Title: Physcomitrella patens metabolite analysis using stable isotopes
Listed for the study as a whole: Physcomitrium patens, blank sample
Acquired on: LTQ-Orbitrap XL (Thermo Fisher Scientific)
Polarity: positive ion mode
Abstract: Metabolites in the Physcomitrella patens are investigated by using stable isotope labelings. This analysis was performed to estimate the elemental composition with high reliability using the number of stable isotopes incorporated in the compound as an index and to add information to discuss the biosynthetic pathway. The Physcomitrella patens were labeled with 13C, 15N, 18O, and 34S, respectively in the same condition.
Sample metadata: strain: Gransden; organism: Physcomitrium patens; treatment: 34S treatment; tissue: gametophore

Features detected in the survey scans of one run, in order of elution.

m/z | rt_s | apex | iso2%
663.432 | 2681 | 1.9e5 | 12
825.485 | 2683 | 5.9e5 | 12
842.511 | 2683 | 3.3e5 | 9
483.368 | 2683 | 1.5e5 | -
696.481 | 2686 | 2.4e5 | -
700.455 | 2691 | 1.3e5 | -
391.263 | 2693 | 5.8e5 | 4
373.253 | 2693 | 2.8e5 | -
552.330 | 2693 | 2.0e5 | -
670.429 | 2693 | 1.9e5 | 91
409.274 | 2693 | 1.5e5 | -
708.417 | 2698 | 2.0e5 | -
226.217 | 2703 | 2.5e5 | -
775.536 | 2708 | 6.2e5 | -
616.464 | 2708 | 2.0e5 | -
309.243 | 2708 | 1.9e5 | -
568.458 | 2713 | 5.0e5 | 5
676.456 | 2713 | 1.6e5 | -
792.563 | 2717 | 6.5e5 | 12
954.616 | 2717 | 2.9e5 | 38
572.438 | 2720 | 3.0e5 | -
776.540 | 2720 | 2.9e5 | -
327.078 | 2720 | 2.5e5 | -
391.264 | 2720 | 2.0e5 | -
757.526 | 2720 | 1.8e5 | -
634.409 | 2720 | 1.7e5 | -
234.185 | 2722 | 1.7e5 | -
658.417 | 2722 | 1.2e5 | -
712.477 | 2728 | 4.1e5 | 9
601.426 | 2728 | 2.1e5 | -
825.485 | 2728 | 1.3e5 | 16
528.411 | 2732 | 4.7e5 | -
267.172 | 2734 | 2.1e5 | -
553.390 | 2736 | 1.6e5 | -
715.443 | 2736 | 1.2e5 | -
708.417 | 2740 | 1.4e5 | -
484.385 | 2746 | 6.1e5 | -
839.480 | 2753 | 1.8e5 | 15
874.517 | 2753 | 1.2e5 | 14
316.285 | 2755 | 3.2e5 | -
691.443 | 2757 | 7.5e5 | 9
529.390 | 2757 | 6.9e5 | 7
888.534 | 2757 | 3.7e5 | 11
853.496 | 2757 | 3.4e5 | 12
815.481 | 2757 | 1.5e5 | 15
715.443 | 2757 | 1.2e5 | -
440.359 | 2760 | 7.8e5 | 3
423.333 | 2760 | 2.1e5 | -
553.390 | 2760 | 1.4e5 | -
618.429 | 2768 | 3.8e5 | 7
617.421 | 2768 | 1.7e5 | -
565.405 | 2770 | 4.4e5 | -
379.306 | 2772 | 3.6e5 | -
690.471 | 2772 | 2.9e5 | 12
424.364 | 2772 | 1.3e5 | -
410.348 | 2772 | 1.2e5 | -
393.352 | 2779 | 2.9e5 | -
295.227 | 2779 | 1.3e5 | -
958.647 | 2779 | 1.3e5 | -
309.221 | 2781 | 2.2e5 | -
352.306 | 2785 | 8.7e5 | -
335.279 | 2785 | 5.9e5 | -
380.337 | 2785 | 2.0e5 | -
366.321 | 2785 | 1.4e5 | -
608.392 | 2787 | 7.4e5 | 6
810.492 | 2787 | 1.4e5 | -
235.169 | 2787 | 1.4e5 | -
308.280 | 2789 | 4.3e5 | -
650.403 | 2789 | 2.1e5 | -
656.401 | 2789 | 1.4e5 | -
327.232 | 2791 | 5.7e5 | 3
291.253 | 2791 | 4.1e5 | -
658.417 | 2801 | 1.4e5 | 9
347.243 | 2808 | 5.2e5 | -
392.301 | 2808 | 1.5e5 | -
378.285 | 2808 | 1.4e5 | -
369.225 | 2808 | 1.3e5 | -
698.440 | 2810 | 3.3e5 | 8
565.405 | 2810 | 1.7e5 | -
778.539 | 2814 | 3.2e5 | -
786.492 | 2814 | 2.2e5 | 10
632.401 | 2814 | 1.3e5 | -
954.616 | 2820 | 2.1e5 | 31
704.487 | 2824 | 2.0e5 | 12
714.435 | 2826 | 3.8e5 | 8
638.440 | 2826 | 1.6e5 | -
273.258 | 2830 | 1.8e5 | -
675.677 | 2833 | 1.7e5 | -
674.440 | 2838 | 5.0e5 | 3
565.405 | 2846 | 3.5e5 | -
542.440 | 2846 | 1.4e5 | -
601.426 | 2848 | 8.3e5 | -
569.432 | 2848 | 5.2e5 | -
567.421 | 2848 | 2.0e5 | -
932.633 | 2851 | 1.6e5 | -
607.385 | 2860 | 3.2e5 | 7
622.409 | 2860 | 1.5e5 | 6
660.433 | 2862 | 7.7e5 | -
553.433 | 2862 | 7.5e5 | -
625.396 | 2862 | 3.3e5 | 7
812.509 | 2866 | 1.3e5 | -
585.431 | 2868 | 3.1e5 | -
554.436 | 2868 | 1.3e5 | -
837.564 | 2868 | 1.3e5 | -
663.412 | 2869 | 2.0e5 | 10
501.359 | 2869 | 1.8e5 | -
674.440 | 2869 | 1.5e5 | -
830.556 | 2869 | 1.2e5 | -
756.483 | 2873 | 3.8e5 | 11
634.409 | 2875 | 3.0e5 | -
702.436 | 2875 | 1.8e5 | -
335.238 | 2877 | 1.2e5 | -
298.275 | 2881 | 1.4e5 | -
662.441 | 2883 | 1.8e5 | -
636.425 | 2883 | 1.3e5 | -
791.481 | 2887 | 6.6e5 | 10
826.518 | 2887 | 5.7e5 | 11
629.428 | 2887 | 2.6e5 | -
1004.634 | 2893 | 2.3e5 | -
664.504 | 2893 | 1.4e5 | 11
700.457 | 2899 | 2.6e5 | 8
1005.637 | 2899 | 1.4e5 | 25
663.500 | 2902 | 2.7e5 | -
279.160 | 2904 | 7.6e5 | -
149.024 | 2904 | 2.2e5 | -
583.417 | 2906 | 6.9e5 | -
617.422 | 2906 | 3.8e5 | 8
565.406 | 2906 | 2.7e5 | -
174.128 | 2906 | 2.6e5 | -
825.554 | 2906 | 1.8e5 | -
205.087 | 2906 | 1.7e5 | -
635.433 | 2906 | 1.3e5 | -
939.551 | 2906 | 1.3e5 | 23
732.483 | 2908 | 1.8e5 | 14
791.481 | 2920 | 2.1e5 | 11
826.519 | 2920 | 1.9e5 | -
643.532 | 2924 | 1.3e5 | 11
383.259 | 2927 | 4.1e5 | -
689.428 | 2931 | 4.3e5 | 8
527.375 | 2931 | 3.6e5 | 6
724.466 | 2931 | 2.4e5 | 13
744.483 | 2933 | 2.3e5 | 9
704.488 | 2935 | 3.5e5 | 8
828.542 | 2938 | 6.9e5 | 35
660.434 | 2946 | 5.2e5 | -
481.354 | 2946 | 2.0e5 | -
298.217 | 2946 | 1.9e5 | -
625.397 | 2946 | 1.3e5 | -
772.478 | 2951 | 1.6e5 | 12
636.426 | 2960 | 2.8e5 | 6
801.554 | 2962 | 3.1e5 | -
274.160 | 2969 | 7.6e5 | -
172.134 | 2969 | 2.1e5 | -
188.129 | 2969 | 1.6e5 | -
415.358 | 2971 | 3.0e5 | -
778.539 | 2974 | 3.4e5 | -
1028.780 | 2978 | 1.3e5 | 21
818.580 | 2981 | 8.3e5 | 13
639.500 | 2981 | 8.1e5 | -
552.404 | 2981 | 8.0e5 | 4
310.311 | 2983 | 2.2e5 | -
796.596 | 2996 | 2.0e5 | 13
556.444 | 2996 | 1.8e5 | -
617.516 | 2996 | 1.7e5 | -
660.426 | 2998 | 1.7e5 | 5
403.234 | 3005 | 2.5e5 | -
172.134 | 3007 | 3.7e5 | -
188.129 | 3007 | 1.8e5 | -
617.422 | 3009 | 5.8e5 | 10
512.417 | 3011 | 1.8e5 | -
335.259 | 3016 | 2.7e5 | -
980.634 | 3016 | 2.5e5 | 27
338.343 | 3016 | 1.8e5 | -
489.229 | 3020 | 1.8e5 | -
573.298 | 3020 | 1.7e5 | -
435.348 | 3022 | 2.2e5 | -
576.298 | 3022 | 1.3e5 | -
715.444 | 3025 | 8.6e5 | 11
553.391 | 3025 | 5.0e5 | 7
468.391 | 3025 | 2.4e5 | -
581.401 | 3027 | 2.6e5 | -
361.254 | 3027 | 1.5e5 | -
750.481 | 3027 | 1.3e5 | 11
747.507 | 3031 | 3.0e5 | 20
170.160 | 3031 | 1.4e5 | -
785.463 | 3033 | 1.8e5 | 11
615.406 | 3035 | 3.1e5 | -
585.430 | 3035 | 1.6e5 | -
167.107 | 3035 | 1.3e5 | -
694.468 | 3035 | 1.3e5 | 8
764.533 | 3037 | 4.7e5 | -
424.365 | 3037 | 2.6e5 | -
329.212 | 3037 | 2.3e5 | -
298.217 | 3047 | 2.2e5 | -
691.444 | 3049 | 3.9e5 | 9
529.390 | 3049 | 3.2e5 | -
363.312 | 3049 | 1.6e5 | -
568.429 | 3051 | 6.9e5 | 12
818.580 | 3051 | 4.7e5 | 14
380.338 | 3051 | 2.9e5 | -
585.432 | 3051 | 2.7e5 | -
512.417 | 3051 | 1.9e5 | -
619.437 | 3056 | 3.8e5 | 9
349.254 | 3058 | 2.0e5 | -
814.525 | 3060 | 2.3e5 | 13
930.618 | 3063 | 1.4e5 | 26
468.391 | 3063 | 1.2e5 | -
691.444 | 3067 | 2.2e5 | 8
529.391 | 3067 | 1.7e5 | -
567.422 | 3070 | 2.1e5 | -
367.264 | 3072 | 5.4e5 | 3
344.317 | 3072 | 1.6e5 | -
338.285 | 3081 | 2.5e5 | -
363.312 | 3086 | 1.6e5 | -
336.327 | 3091 | 4.3e5 | 2
427.358 | 3091 | 2.5e5 | 5
752.541 | 3091 | 2.4e5 | -
733.527 | 3091 | 1.7e5 | 14
835.607 | 3094 | 2.3e5 | -
319.285 | 3094 | 2.0e5 | -
284.296 | 3094 | 1.8e5 | -
395.368 | 3094 | 1.4e5 | -
601.427 | 3100 | 6.9e5 | -
618.429 | 3100 | 2.6e5 | -
585.423 | 3103 | 1.2e5 | 22
838.606 | 3105 | 2.6e5 | 14
852.622 | 3105 | 1.2e5 | 12
751.538 | 3107 | 4.6e5 | -
789.494 | 3107 | 4.2e5 | 8
571.474 | 3107 | 2.5e5 | -
836.610 | 3107 | 1.4e5 | -
337.275 | 3107 | 1.3e5 | -
702.538 | 3107 | 1.3e5 | -
1030.795 | 3109 | 2.4e5 | 23
796.596 | 3109 | 1.6e5 | -
565.406 | 3114 | 1.4e5 | -
658.512 | 3119 | 1.6e5 | 9
601.427 | 3121 | 6.7e5 | 11
618.428 | 3126 | 6.0e5 | -
375.270 | 3126 | 5.9e5 | 4
768.565 | 3126 | 5.7e5 | 10
526.433 | 3126 | 5.5e5 | 4
336.327 | 3126 | 3.8e5 | -
617.422 | 3128 | 6.8e5 | -
614.486 | 3128 | 3.2e5 | -
445.369 | 3133 | 2.0e5 | -
482.407 | 3136 | 7.3e5 | 3
393.280 | 3138 | 6.5e5 | 4
570.460 | 3141 | 3.5e5 | 4
956.634 | 3141 | 1.4e5 | 30
615.500 | 3146 | 3.5e5 | 11
421.354 | 3146 | 1.3e5 | -
394.354 | 3156 | 5.3e5 | 3
377.327 | 3156 | 2.7e5 | -
422.385 | 3156 | 2.3e5 | -
464.396 | 3156 | 1.5e5 | -
391.286 | 3166 | 9.0e5 | 7
350.328 | 3166 | 2.2e5 | -
496.423 | 3166 | 1.5e5 | -
443.336 | 3174 | 2.2e5 | -
466.412 | 3174 | 2.0e5 | -
438.380 | 3177 | 7.7e5 | 2
452.396 | 3177 | 3.2e5 | -
708.514 | 3177 | 1.7e5 | 12
601.427 | 3177 | 1.3e5 | -
459.310 | 3177 | 1.3e5 | 8
401.285 | 3187 | 8.2e5 | 5
408.370 | 3187 | 3.1e5 | 3
352.322 | 3189 | 2.2e5 | -
794.580 | 3189 | 2.1e5 | -
618.425 | 3189 | 1.3e5 | -
607.293 | 3199 | 4.2e5 | 49
750.524 | 3199 | 2.4e5 | 12
764.540 | 3199 | 1.4e5 | 14
1006.649 | 3207 | 4.7e5 | 32
429.374 | 3215 | 1.3e5 | -
672.528 | 3218 | 1.3e5 | 8
650.441 | 3220 | 1.5e5 | 6
665.516 | 3228 | 2.8e5 | -
628.502 | 3228 | 1.6e5 | 6
827.569 | 3228 | 1.2e5 | -
914.638 | 3236 | 1.7e5 | -
865.525 | 3241 | 2.4e5 | 11
584.475 | 3243 | 1.9e5 | 4
540.449 | 3252 | 3.3e5 | 4
617.422 | 3254 | 5.0e5 | 11
844.596 | 3254 | 3.7e5 | 15
587.425 | 3260 | 7.8e5 | 14
496.422 | 3261 | 5.9e5 | 4
181.123 | 3261 | 2.3e5 | -
510.438 | 3261 | 1.4e5 | -
615.406 | 3263 | 6.6e5 | -
565.406 | 3263 | 4.2e5 | -
435.291 | 3263 | 2.7e5 | -
599.394 | 3265 | 1.5e5 | 13
599.430 | 3265 | 1.5e5 | -
457.351 | 3270 | 1.6e5 | -
453.399 | 3270 | 1.4e5 | -
601.437 | 3274 | 2.1e5 | -
282.231 | 3278 | 1.4e5 | -
408.375 | 3279 | 3.5e5 | 3
422.391 | 3279 | 2.4e5 | 3
584.483 | 3279 | 1.9e5 | 5
766.559 | 3281 | 2.7e5 | 18
436.407 | 3281 | 1.6e5 | -
256.268 | 3285 | 6.9e5 | 2
587.477 | 3285 | 2.2e5 | 8
787.489 | 3289 | 2.0e5 | 16
836.602 | 3299 | 1.3e5 | 23
452.402 | 3318 | 2.1e5 | 4
408.375 | 3325 | 2.7e5 | 2
422.391 | 3325 | 1.5e5 | -
934.661 | 3335 | 2.5e5 | 16
364.348 | 3337 | 1.4e5 | -
378.364 | 3340 | 1.2e5 | -
772.606 | 3348 | 3.0e5 | 11
932.645 | 3369 | 1.8e5 | 20
287.238 | 3369 | 1.2e5 | -
798.622 | 3372 | 1.9e5 | 10
842.591 | 3396 | 1.9e5 | -
599.419 | 3406 | 9.0e5 | -
834.622 | 3406 | 3.8e5 | -
841.536 | 3406 | 2.7e5 | -
518.348 | 3406 | 2.1e5 | -
702.480 | 3411 | 6.4e5 | -
244.194 | 3411 | 5.5e5 | -
601.434 | 3411 | 4.3e5 | -
825.562 | 3411 | 3.0e5 | 49
228.199 | 3411 | 2.8e5 | -
873.633 | 3411 | 2.2e5 | -
339.317 | 3411 | 2.1e5 | -
173.135 | 3411 | 1.6e5 | -
373.301 | 3411 | 1.6e5 | -
706.512 | 3411 | 1.3e5 | -
432.259 | 3413 | 2.0e5 | -
499.334 | 3413 | 1.7e5 | -
